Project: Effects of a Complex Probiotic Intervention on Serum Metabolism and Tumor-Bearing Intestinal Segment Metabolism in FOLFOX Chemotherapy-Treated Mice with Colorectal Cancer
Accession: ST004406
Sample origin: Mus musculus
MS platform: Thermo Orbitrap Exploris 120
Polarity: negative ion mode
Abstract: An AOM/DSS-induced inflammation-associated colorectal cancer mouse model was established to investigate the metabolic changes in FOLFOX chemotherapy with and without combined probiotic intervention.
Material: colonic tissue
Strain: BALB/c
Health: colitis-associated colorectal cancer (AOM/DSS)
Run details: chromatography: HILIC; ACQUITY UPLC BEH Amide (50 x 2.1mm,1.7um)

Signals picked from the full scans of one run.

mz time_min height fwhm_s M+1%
98.949 0.21 5.1e7 2 -
100.946 0.21 1.7e7 2 -
649.122 0.21 1.7e7 3 36
226.993 0.21 1.6e7 4 8
666.057 0.21 2.9e6 3 49
465.302 0.22 3.2e8 2 30
463.286 0.22 3.6e7 2 31
265.147 0.22 3.3e7 3 12
293.178 0.22 2.3e7 3 17
188.985 0.22 1.4e7 3 -
201.022 0.22 1.0e7 4 8
479.318 0.22 7.1e6 2 -
477.302 0.22 5.9e6 2 -
493.333 0.22 5.4e6 2 35
206.951 0.22 5.0e6 2 -
229.053 0.22 4.8e6 2 -
337.204 0.22 3.7e6 3 -
421.224 0.22 2.9e6 2 -
117.020 0.22 2.9e6 4 -
489.276 0.22 2.8e6 3 31
547.305 0.22 2.7e6 2 -
491.317 0.22 2.4e6 2 -
473.281 0.22 2.1e6 3 -
217.051 0.22 2.0e6 3 -
187.041 0.23 9.1e7 3 6
339.198 0.23 8.7e7 3 22
172.991 0.23 5.7e7 4 6
186.045 0.23 2.3e7 3 -
187.006 0.23 1.9e7 4 8
309.173 0.23 1.0e7 3 17
321.042 0.23 9.2e6 3 -
481.297 0.23 5.7e6 2 -
353.199 0.23 4.8e6 4 -
213.149 0.23 4.0e6 2 -
393.063 0.23 3.7e6 4 -
190.051 0.23 3.6e6 2 -
363.016 0.23 2.0e6 3 -
325.183 0.24 1.2e8 3 20
311.167 0.24 1.1e8 4 18
297.152 0.24 4.3e7 4 16
245.048 0.24 2.8e6 4 -
126.904 0.24 2.5e6 5 -
397.225 0.24 2.3e6 4 -
677.533 0.25 6.4e7 2 -
675.518 0.25 4.7e7 2 45
212.001 0.25 4.5e7 4 9
651.518 0.25 3.1e7 2 -
119.976 0.25 3.0e7 2 -
303.051 0.25 2.0e7 3 -
112.985 0.25 1.8e7 3 -
649.502 0.25 1.7e7 2 -
574.448 0.25 1.3e7 3 35
535.271 0.25 9.4e6 4 29
239.059 0.25 8.1e6 3 -
473.304 0.25 6.4e6 3 -
302.055 0.25 5.4e6 3 -
588.463 0.25 5.4e6 3 -
521.292 0.25 5.3e6 4 24
165.040 0.25 3.9e6 3 -
337.037 0.25 3.2e6 5 -
209.154 0.25 2.4e6 2 -
311.200 0.27 3.0e7 2 -
223.027 0.27 7.4e6 3 -
211.133 0.27 6.6e6 2 -
409.058 0.27 6.3e6 3 -
616.460 0.27 5.3e6 3 -
313.077 0.27 5.3e6 3 -
309.221 0.27 4.2e6 2 -
257.138 0.27 3.7e6 4 -
588.429 0.27 3.4e6 2 -
203.001 0.27 2.7e6 6 -
217.017 0.27 2.6e6 3 -
865.498 0.28 3.8e8 2 55
413.289 0.28 3.8e8 3 25
415.304 0.28 3.7e8 3 25
869.528 0.28 1.6e8 2 50
181.991 0.28 1.0e8 2 7
389.289 0.28 5.2e7 2 25
537.287 0.28 2.3e7 3 31
387.273 0.28 2.0e7 2 -
565.281 0.28 1.2e7 3 -
285.221 0.28 9.2e6 2 -
427.141 0.28 8.7e6 3 -
551.302 0.28 8.1e6 3 -
411.273 0.28 7.9e6 2 -
551.266 0.28 7.8e6 3 36
441.120 0.28 6.5e6 3 -
393.257 0.28 5.0e6 2 -
401.198 0.28 4.5e6 4 -
391.242 0.28 4.5e6 2 -
158.060 0.28 4.5e6 2 -
305.105 0.28 4.3e6 3 -
390.248 0.28 4.1e6 4 -
523.308 0.28 3.9e6 2 28
392.263 0.28 3.7e6 2 -
233.012 0.28 2.9e6 5 -
549.286 0.28 2.8e6 5 -
399.183 0.28 2.5e6 3 -
819.513 0.29 2.5e8 2 48
817.499 0.29 1.6e8 2 52
821.528 0.29 1.2e8 2 45
239.128 0.29 1.9e7 3 -
567.297 0.29 9.7e6 4 -
195.138 0.29 7.9e6 3 -
539.304 0.29 4.1e6 3 -
553.318 0.29 3.5e6 3 -
773.529 0.30 2.4e8 3 -
795.514 0.30 1.0e8 2 47
793.499 0.30 8.4e7 2 -
659.524 0.30 8.4e6 7 -
657.509 0.30 7.8e6 7 38
476.276 0.30 6.4e6 3 -
681.509 0.30 4.1e6 5 -
685.539 0.30 2.6e6 4 -
684.525 0.30 2.6e6 4 -
308.118 0.30 2.6e6 3 -
144.045 0.30 2.2e6 3 -
303.231 0.31 1.5e9 3 21
281.247 0.31 1.2e9 5 19
279.231 0.31 8.1e8 6 20
255.232 0.31 6.6e8 7 17
327.231 0.31 5.7e8 3 24
305.247 0.31 2.4e8 4 24
253.216 0.31 1.8e8 7 17
283.263 0.31 1.8e8 6 21
329.247 0.31 1.1e8 3 23
331.263 0.31 1.0e8 4 -
607.470 0.31 7.1e7 2 47
561.486 0.31 5.9e7 2 38
585.486 0.31 5.3e7 4 44
563.502 0.31 5.3e7 2 40
277.216 0.31 5.0e7 7 22
293.175 0.31 4.3e7 3 -
537.486 0.31 4.3e7 2 39
309.278 0.31 3.7e7 5 21
307.263 0.31 3.7e7 5 26
301.216 0.31 3.5e7 3 26
535.471 0.31 3.4e7 2 33
583.470 0.31 3.4e7 2 38
609.484 0.31 3.2e7 2 32
559.471 0.31 3.1e7 2 40
722.510 0.31 2.4e7 2 -
587.501 0.31 2.1e7 2 44
182.045 0.31 1.9e7 6 -
565.517 0.31 1.7e7 2 39
511.471 0.31 1.5e7 2 -
241.216 0.31 1.5e7 7 -
295.226 0.31 1.4e7 3 -
611.499 0.31 1.2e7 4 -
297.242 0.31 9.6e6 3 -
539.502 0.31 9.4e6 2 -
613.516 0.31 8.7e6 4 44
509.286 0.31 8.1e6 2 -
295.263 0.31 7.6e6 6 25
589.518 0.31 7.4e6 2 -
764.519 0.31 6.6e6 3 -
187.050 0.31 6.0e6 2 -
762.504 0.31 5.8e6 2 -
738.505 0.31 5.3e6 3 -
557.454 0.31 5.3e6 2 -
251.200 0.31 4.8e6 7 -
591.533 0.31 4.3e6 2 -
581.454 0.31 3.3e6 5 -
767.537 0.31 3.2e6 2 -
159.056 0.31 2.8e6 5 -
615.531 0.31 2.4e6 2 -
311.294 0.31 2.0e6 4 -
75.808 0.31 2.0e6 2 -
267.232 0.32 1.2e7 7 -
269.247 0.32 9.4e6 7 28
635.526 0.32 9.3e6 5 39
637.540 0.32 7.8e6 5 -
609.508 0.32 5.2e6 7 -
633.509 0.32 4.3e6 5 33
483.271 0.34 1.2e7 5 32
146.965 0.34 3.0e6 2 -
174.055 0.34 2.4e6 5 -
363.250 0.34 2.3e6 3 -
254.980 0.35 1.2e7 2 -
377.235 0.35 4.1e6 6 27
375.219 0.35 2.5e6 6 -
279.247 0.35 2.3e6 7 -
388.209 0.35 2.2e6 3 -
399.219 0.35 2.0e6 6 26
631.470 0.36 2.1e7 3 45
655.470 0.36 9.5e6 3 49
683.523 0.36 3.3e6 3 -
363.208 0.36 2.5e6 3 28
653.452 0.36 2.4e6 3 -
629.452 0.36 2.4e6 4 55
605.454 0.36 2.3e6 3 -
241.020 0.36 2.2e6 3 -
516.258 0.38 2.3e7 3 29
119.976 0.38 1.6e7 4 -
188.034 0.38 7.2e6 5 12
633.482 0.38 6.9e6 3 38
112.954 0.38 5.8e6 3 -
464.278 0.38 5.2e6 3 42
488.278 0.38 3.6e6 3 29
494.274 0.38 3.5e6 3 27
518.274 0.38 3.4e6 3 36
133.991 0.38 3.1e6 5 -
95.952 0.38 3.0e6 3 -
220.060 0.38 2.9e6 5 -
520.289 0.38 2.5e6 3 -
325.183 0.38 2.3e6 4 -
160.040 0.39 4.7e7 4 10
227.201 0.39 4.2e7 4 15
251.014 0.39 3.3e7 3 6
492.258 0.39 2.3e7 3 29
476.276 0.39 1.2e7 4 30
223.996 0.39 1.1e7 3 -
470.274 0.39 9.2e6 3 30
468.258 0.39 8.0e6 3 25
442.294 0.39 5.8e6 3 31
444.258 0.39 4.5e6 3 31
347.257 0.39 4.4e6 3 -
440.279 0.39 4.1e6 3 31
416.279 0.39 4.0e6 3 24
225.006 0.39 3.1e6 3 -
225.993 0.39 2.9e6 3 -
255.246 0.39 2.7e6 6 -
474.260 0.39 1.9e6 3 -
319.226 0.40 5.8e7 2 22
343.226 0.40 1.6e7 3 24
271.227 0.40 1.3e7 4 17
127.998 0.40 9.9e6 3 -
199.169 0.40 8.4e6 3 -
321.242 0.40 6.6e6 3 25
188.019 0.40 4.8e6 3 -
190.050 0.40 4.5e6 3 -
345.242 0.40 4.2e6 3 -
225.185 0.40 4.2e6 3 -
399.274 0.40 2.5e6 3 -
373.258 0.40 2.3e6 3 -
198.040 0.40 2.2e6 4 -
397.258 0.40 2.1e6 3 -
122.975 0.41 3.4e7 6 -
769.499 0.41 7.8e6 5 43
163.039 0.41 7.3e6 3 -
254.053 0.41 6.7e6 3 26
171.138 0.41 6.5e6 3 -
431.209 0.41 5.7e6 3 22
329.102 0.41 5.1e6 3 -
308.118 0.41 3.3e6 3 49
309.169 0.41 2.5e6 2 -
317.211 0.41 2.1e6 3 -
157.123 0.42 4.3e7 3 10
293.174 0.42 3.9e7 2 20
295.226 0.42 3.0e7 3 20
747.515 0.42 2.4e7 3 42
407.255 0.42 2.4e7 2 21
129.055 0.42 1.8e7 3 7
297.242 0.42 1.2e7 3 20
613.297 0.42 9.7e6 2 -
299.258 0.42 9.0e6 3 17
342.245 0.42 6.0e6 2 -
368.261 0.42 5.7e6 2 28
433.270 0.42 5.3e6 2 27
236.104 0.42 5.0e6 2 -
745.499 0.42 4.4e6 2 -
221.154 0.42 3.4e6 2 -
281.211 0.42 3.4e6 3 -
356.170 0.42 2.9e6 3 -
429.248 0.42 2.0e6 4 -
268.030 0.43 4.6e7 4 9
173.008 0.43 3.0e7 3 7
205.034 0.43 2.3e7 3 8
279.195 0.43 1.9e7 3 19
236.004 0.43 1.5e7 5 7
241.011 0.43 1.2e7 4 8
99.008 0.43 1.0e7 4 4
347.024 0.43 7.9e6 3 -
112.987 0.43 7.5e6 4 -
142.998 0.43 6.7e6 3 -
262.050 0.43 3.6e6 3 29
145.014 0.43 3.6e6 5 -
477.247 0.43 3.5e6 3 35
111.008 0.43 3.5e6 4 -
455.263 0.43 3.5e6 3 21
509.273 0.43 3.4e6 3 27
241.072 0.43 3.1e6 3 -
487.289 0.43 2.7e6 3 -
453.247 0.43 2.4e6 3 -
269.211 0.43 2.4e6 5 22
284.960 0.44 1.5e7 3 8
158.201 0.44 8.9e6 3 -
129.019 0.44 6.7e6 9 -
143.107 0.44 4.4e6 3 -
239.164 0.44 2.4e6 3 -
423.250 0.44 2.2e6 3 -
80.916 0.45 1.7e7 4 -
78.919 0.45 1.6e7 4 -
435.286 0.45 6.5e6 3 23
153.019 0.45 6.2e6 3 8
340.117 0.45 5.6e6 3 -
277.122 0.45 4.1e6 3 -
233.029 0.45 3.8e6 8 7
359.045 0.45 2.6e6 3 -
357.047 0.45 2.5e6 3 -
121.040 0.45 2.1e6 3 -
115.040 0.46 2.6e6 5 -
140.986 0.46 2.4e6 12 -
213.149 0.46 2.4e6 3 -
89.024 0.47 9.5e6 2 10
117.019 0.47 7.0e6 4 -
409.271 0.47 6.0e6 4 23
141.016 0.47 3.9e6 10 -
379.013 0.50 4.3e7 4 14
189.003 0.50 4.2e7 5 7
89.024 0.50 3.5e7 5 3
122.975 0.50 3.2e7 30 2
117.019 0.50 2.8e7 4 5
161.008 0.50 1.3e7 5 5
71.014 0.50 1.1e7 6 3
312.986 0.50 7.2e6 5 10
400.996 0.50 3.1e6 3 13
666.287 0.50 2.9e6 5 28
288.928 0.50 2.5e6 5 12
329.011 0.50 2.4e6 3 -
125.035 0.51 8.7e6 3 5
414.211 0.51 6.1e6 7 25
333.206 0.51 2.4e6 7 25
196.010 0.52 5.7e6 3 6
115.076 0.54 4.4e6 3 7
147.029 0.54 2.8e6 3 -
149.060 0.54 2.4e6 6 -
79.957 0.54 2.0e6 45 -
253.030 0.55 3.6e6 10 7
248.079 0.55 3.5e6 5 23
254.014 0.55 3.0e6 5 9
111.019 0.56 3.5e8 3 4
112.017 0.56 2.4e6 3 -
920.609 0.57 3.1e6 3 55
255.123 0.57 2.1e6 5 13
868.604 0.58 1.2e7 4 48
866.588 0.58 6.0e6 4 46
824.578 0.58 3.0e6 3 50
748.524 0.60 5.3e7 4 44
746.509 0.60 4.9e7 4 48
772.525 0.60 1.8e7 4 51
774.539 0.60 9.6e6 4 43
770.510 0.60 3.9e6 3 54
776.554 0.60 3.9e6 3 42
864.572 0.60 3.7e6 5 64
241.082 0.60 3.0e6 3 10
82.946 0.60 2.3e6 3 -
83.170 0.60 2.2e6 4 -
843.547 0.60 2.0e6 4 52
722.509 0.61 6.1e7 4 47
840.572 0.61 2.7e7 5 52
750.539 0.61 1.9e7 4 39
790.534 0.61 6.7e6 3 45
720.494 0.61 3.9e6 4 49
80.279 0.61 3.0e6 3 -
165.055 0.61 2.8e6 5 9
766.535 0.62 1.8e7 5 46
764.519 0.62 1.7e7 5 43
555.270 0.62 9.5e6 5 32
788.519 0.62 7.4e6 4 49
844.603 0.62 6.6e6 6 48
557.286 0.62 4.0e6 5 35
353.232 0.62 3.0e6 7 24
726.541 0.62 2.9e6 5 44
559.302 0.62 2.5e6 5 32
913.553 0.62 2.3e6 5 67
762.504 0.63 1.6e7 4 47
738.505 0.63 1.4e7 5 48
531.270 0.63 4.8e6 5 27
700.526 0.63 3.2e6 5 50
698.510 0.63 2.5e6 5 44
166.050 0.63 2.4e6 5 -
257.138 0.63 2.3e6 7 12
816.572 0.64 2.4e7 7 49
509.286 0.64 1.3e7 7 27
818.588 0.64 1.2e7 7 40
740.519 0.64 5.2e6 7 39
742.535 0.64 3.4e6 7 38
507.271 0.65 5.9e6 9 30
351.216 0.66 1.0e7 8 22
414.211 0.66 3.3e6 7 21
87.008 0.68 6.9e6 2 -
790.559 0.68 5.0e6 7 46
792.574 0.68 3.0e6 7 45
227.066 0.68 2.2e6 4 -
714.505 0.70 3.4e6 7 41
180.033 0.71 6.9e6 7 5
99.008 0.71 6.9e6 3 -
511.302 0.72 3.8e6 10 25
151.060 0.72 2.0e6 5 -
87.008 0.73 6.7e7 3 3
278.050 0.73 1.5e7 7 11
102.019 0.73 1.1e7 5 -
261.024 0.73 6.0e6 8 -
147.029 0.73 4.2e6 19 -
177.040 0.74 3.0e7 7 7
242.175 0.74 5.2e6 5 15
253.030 0.76 2.3e7 17 7
190.035 0.76 2.2e7 15 7
94.980 0.76 2.8e6 9 -
